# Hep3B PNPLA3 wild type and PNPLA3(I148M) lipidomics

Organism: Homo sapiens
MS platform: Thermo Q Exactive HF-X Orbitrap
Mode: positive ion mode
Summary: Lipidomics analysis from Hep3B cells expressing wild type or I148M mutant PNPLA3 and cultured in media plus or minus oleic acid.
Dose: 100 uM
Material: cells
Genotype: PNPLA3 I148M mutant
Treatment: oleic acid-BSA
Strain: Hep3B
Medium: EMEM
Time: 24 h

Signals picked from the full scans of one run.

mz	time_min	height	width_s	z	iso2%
614.4833	12.35	2.1e6	37	-	-
570.4570	12.35	1.9e6	42	1	-
586.5163	12.35	1.3e6	10	-	-
657.5925	12.35	1.1e6	31	1	-
684.6112	12.35	8.1e5	46	-	-
313.3208	12.35	7.1e5	21	-	-
704.6304	12.35	5.7e5	25	-	-
271.1512	12.35	5.3e5	11	-	-
707.6045	12.37	1.3e6	20	-	-
702.6511	12.37	1.2e6	43	-	-
587.4639	12.37	9.7e5	14	1	-
708.5446	12.37	6.4e5	7	-	-
666.6581	12.38	1.1e6	27	-	-
589.5186	12.38	5.6e5	8	-	-
686.6270	12.40	4.4e6	35	-	-
703.6247	12.40	2.3e6	32	-	-
724.6042	12.40	1.0e6	24	-	-
496.4204	12.40	8.6e5	34	-	-
737.5079	12.40	6.3e5	5	-	-
700.5265	12.40	6.1e5	12	-	-
817.5904	12.40	5.4e5	4	-	-
726.5407	12.41	5.4e5	6	-	-
810.6892	12.41	5.0e5	5	-	-
882.5973	12.43	1.6e6	5	1	-
821.5844	12.43	9.4e5	12	-	-
608.5245	12.43	7.9e5	5	-	-
684.5554	12.43	5.4e5	4	-	-
718.5733	12.44	7.4e6	19	1	-
858.5967	12.44	3.4e6	6	-	-
702.5356	12.44	1.3e6	51	-	-
482.4046	12.44	1.2e6	36	-	-
540.4465	12.44	1.2e6	42	-	-
615.4868	12.44	7.3e5	26	-	-
719.6469	12.44	6.2e5	19	-	-
603.5339	12.46	4.2e6	10	1	-
856.5814	12.46	3.8e6	5	1	-
744.5890	12.46	3.0e6	9	1	-
546.5240	12.46	2.5e6	9	-	-
780.5899	12.46	2.1e6	5	1	-
820.6203	12.46	1.2e6	6	-	-
829.5783	12.46	1.1e6	4	-	-
737.4253	12.46	6.6e5	5	-	-
730.5733	12.46	6.3e5	8	-	-
757.6203	12.47	4.9e6	4	1	-
932.6214	12.47	4.6e6	6	1	-
655.5652	12.47	3.0e6	5	1	-
564.5345	12.47	2.6e6	7	1	-
915.5948	12.47	1.5e6	5	-	-
828.5742	12.47	1.2e6	8	-	-
778.6064	12.47	9.5e5	5	-	-
798.5398	12.49	2.8e6	8	-	-
772.5235	12.49	2.0e6	4	-	-
1516.1300	12.49	1.3e6	4	-	-
1569.1600	12.49	1.3e6	3	1	-
728.7844	12.50	3.4e6	6	-	-
740.4215	12.50	3.1e6	4	-	-
1544.1567	12.50	2.6e6	6	1	-
1502.1172	12.50	1.7e6	4	1	-
741.4371	12.50	1.6e6	3	-	-
1594.1767	12.50	1.6e6	5	1	-
1506.1410	12.50	1.4e6	4	-	-
729.7759	12.50	1.3e6	4	-	-
771.5735	12.52	2.9e6	10	-	-
1491.1840	12.52	2.6e6	6	-	-
1542.1440	12.52	2.5e6	10	-	-
1518.1424	12.52	2.4e6	5	1	-
1531.1466	12.52	2.1e6	5	-	-
653.5488	12.52	1.1e6	8	-	-
719.5417	12.52	1.0e6	8	-	-
760.7121	12.53	6.2e6	7	-	-
629.5499	12.53	6.1e6	6	1	-
906.6049	12.53	6.1e6	6	1	-
302.7934	12.53	1.8e6	34	-	-
760.4792	12.55	6.5e6	9	-	-
755.4772	12.55	5.2e6	13	-	-
760.4333	12.55	4.4e6	6	3	-
1531.6504	12.56	2.8e6	6	2	-
780.0586	12.56	1.7e6	5	-	-
1151.8647	12.57	3.6e6	6	-	-
1900.9553	12.57	3.0e6	5	-	-
1528.1317	12.57	2.8e6	8	1	-
760.9791	12.59	4.4e6	7	-	-
760.2102	12.59	3.3e6	10	-	-
772.0747	12.59	3.1e6	9	-	-
760.1858	12.60	3.8e6	9	1	-
651.5345	12.60	3.7e6	6	1	-
1913.9586	12.60	2.0e6	3	-	-
1164.8736	12.62	1.8e6	7	-	-
214.5055	12.63	5.0e6	15	-	-
767.7725	12.63	4.5e6	12	-	-
1545.1640	12.63	2.2e6	7	-	-
756.4713	12.63	1.3e6	9	-	-
786.4404	12.66	2.9e6	11	-	-
1571.1769	12.69	3.8e6	5	-	-
786.4180	12.69	3.4e6	7	-	-
787.1838	12.69	1.6e6	10	-	-
786.4897	12.72	6.5e6	7	1	-
840.5731	12.72	4.0e6	9	-	-
788.0035	12.72	1.7e6	6	-	-
1584.1863	12.73	2.5e6	9	-	-
786.9831	12.73	2.1e6	10	-	-
1570.6763	12.73	1.8e6	8	-	-
782.1690	12.73	1.7e6	6	-	-
1177.3786	12.73	1.4e6	8	-	-
781.1774	12.75	4.6e6	10	-	-
794.1091	12.75	4.6e6	10	-	-
786.1989	12.75	4.5e6	15	1	-
214.5027	12.75	4.3e6	6	-	-
908.6219	12.75	4.3e6	5	-	-
631.5654	12.75	3.6e6	6	-	-
1191.3895	12.75	1.8e6	6	-	-
870.5498	12.75	1.6e6	6	-	-
786.2156	12.76	2.6e6	11	-	-
1570.1750	12.76	2.0e6	24	-	-
788.0226	12.76	1.8e6	10	-	-
757.6215	12.78	7.4e6	13	1	-
786.7591	12.78	3.5e6	12	-	-
797.5891	12.78	2.4e6	8	2	-
841.5788	12.78	2.1e6	7	-	-
839.6242	12.78	1.6e6	13	-	-
1577.2078	12.78	1.3e6	3	-	-
1478.1139	12.79	7.3e6	9	1	43
882.6065	12.79	6.1e6	7	1	-
606.5525	12.79	4.4e6	4	-	-
787.0062	12.79	3.9e6	10	-	-
865.5790	12.79	3.6e6	5	-	-
302.7888	12.79	1.3e6	22	-	-
1436.0682	12.80	4.7e6	6	1	31
1623.2142	12.80	2.1e6	10	-	-
814.5578	12.80	2.0e6	6	-	-
756.5521	12.82	2.7e6	9	1	-
740.5198	12.82	2.2e6	6	-	-
824.5558	12.82	2.2e6	12	-	-
1000.9005	12.83	1.8e6	3	-	-
1596.1931	12.85	3.7e6	17	1	79
1889.9113	12.86	2.9e6	5	-	-
744.6773	12.86	2.3e6	8	-	-
1902.4219	12.86	1.5e6	6	2	-
744.9261	12.88	1.9e6	8	-	-
1868.8926	12.88	1.6e6	4	-	-
604.5655	12.88	1.3e6	8	-	-
738.6521	12.89	7.0e6	7	-	-
750.5257	12.89	6.8e6	7	-	-
751.5419	12.89	3.2e6	8	-	-
739.6434	12.89	3.0e6	5	-	-
754.4902	12.89	2.2e6	20	-	-
308.2947	12.89	1.2e6	9	-	-
1599.2001	12.89	1.1e6	9	-	-
1860.3756	12.91	3.9e6	5	2	-
1881.9000	12.91	3.7e6	5	-	-
1510.0817	12.91	2.7e6	7	1	-
1488.6003	12.91	2.4e6	3	-	-
1880.8923	12.91	1.5e6	4	-	-
1882.3986	12.92	2.6e6	5	-	-
764.5418	12.95	2.6e6	12	-	-
1872.8759	12.95	1.9e6	4	-	-
744.6986	12.95	1.7e6	5	-	-
654.5525	12.95	1.7e6	15	-	-
1897.3767	12.95	1.4e6	3	-	-
1000.8990	12.96	2.4e6	8	1	-
1581.1651	12.96	2.1e6	19	-	-
800.6147	12.98	2.0e6	10	-	-
1534.0971	12.99	4.4e6	6	1	-
760.5035	12.99	1.9e6	5	-	-
1909.3762	12.99	1.4e6	5	-	-
1562.1161	13.01	5.2e6	11	1	49
775.8331	13.01	2.3e6	8	-	-
1516.1142	13.01	1.6e6	8	-	-
1908.8812	13.01	1.3e6	5	-	-
811.6486	13.01	1.1e6	14	-	-
762.3648	13.02	4.5e6	8	-	-
774.8139	13.02	4.4e6	6	-	-
1584.1191	13.02	2.3e6	12	1	51
1005.8546	13.02	1.6e6	9	-	-
1919.3777	13.02	1.4e6	5	1	-
579.5338	13.02	1.0e6	6	-	-
1920.8800	13.04	1.8e6	4	-	-
1547.5988	13.04	1.5e6	5	-	-
1933.3842	13.04	1.4e6	5	-	-
1942.8885	13.04	1.3e6	3	-	-
552.5342	13.04	1.1e6	6	-	-
1604.1610	13.04	8.5e5	10	-	-
963.9046	13.05	5.9e6	9	1	21
1578.1479	13.05	3.6e6	10	1	93
1931.8770	13.05	1.9e6	3	2	-
768.1652	13.05	1.5e6	7	-	-
806.5048	13.05	1.3e6	9	-	-
768.9573	13.05	1.1e6	6	-	-
820.5830	13.06	5.9e6	7	1	20
658.5398	13.06	5.7e6	11	1	-
774.8234	13.06	2.4e6	8	-	-
607.5566	13.06	2.1e6	13	-	-
754.6158	13.06	1.7e6	50	-	-
341.3047	13.06	1.1e6	6	-	-
852.5067	13.06	1.0e6	5	-	-
786.2058	13.06	9.5e5	9	-	-
1486.0834	13.08	2.1e6	10	1	-
932.6210	13.08	1.4e6	3	-	-
1565.1306	13.08	1.3e6	15	-	-
313.2733	13.08	1.1e6	8	-	-
